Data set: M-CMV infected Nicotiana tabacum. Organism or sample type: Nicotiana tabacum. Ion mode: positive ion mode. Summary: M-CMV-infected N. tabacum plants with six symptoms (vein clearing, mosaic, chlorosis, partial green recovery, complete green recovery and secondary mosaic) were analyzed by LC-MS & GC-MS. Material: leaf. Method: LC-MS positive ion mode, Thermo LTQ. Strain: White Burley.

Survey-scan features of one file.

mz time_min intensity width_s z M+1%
265.1 0.66 1.2e5 1 1 21
104.0 0.66 2.7e6 2 1 6
187.2 0.67 6.7e4 4 - -
120.0 0.68 7.2e5 2 1 7
170.1 0.68 3.2e5 4 - -
339.2 0.68 1.4e5 3 1 17
202.0 0.68 1.3e5 4 - -
188.0 0.68 1.3e5 2 - -
357.2 0.68 1.1e5 5 - -
307.1 0.68 8.7e4 2 1 12
356.3 0.68 5.8e4 2 - -
148.0 0.69 2.1e6 2 1 7
205.2 0.70 7.2e5 4 1 12
169.1 0.70 3.0e5 2 - -
176.1 0.70 1.3e5 2 - -
265.1 0.70 6.7e4 1 - -
198.0 0.70 4.7e5 2 1 10
309.2 0.70 2.0e5 2 1 29
163.0 0.70 2.0e5 4 - -
204.2 0.70 1.4e5 4 - -
145.0 0.70 9.2e4 2 - -
114.0 0.70 6.8e4 2 - -
177.1 0.70 6.2e4 2 - -
166.1 0.70 6.1e4 2 - -
118.1 0.72 4.9e5 2 1 9
242.2 0.72 1.3e5 1 1 14
100.0 0.72 8.1e4 2 - -
137.0 0.72 2.9e5 2 - -
154.0 0.72 1.1e5 2 - -
179.2 0.72 6.0e4 2 - -
180.1 0.72 5.6e4 4 - -
138.0 0.73 5.0e5 2 1 10
191.1 0.73 1.2e5 2 - -
374.3 0.74 1.6e5 3 1 18
160.1 0.74 1.4e5 2 - -
93.0 0.74 9.0e4 4 - -
373.4 0.74 6.1e4 3 - -
116.0 0.75 6.4e5 2 1 9
86.0 0.75 2.0e5 2 1 8
417.0 0.75 8.5e4 2 1 11
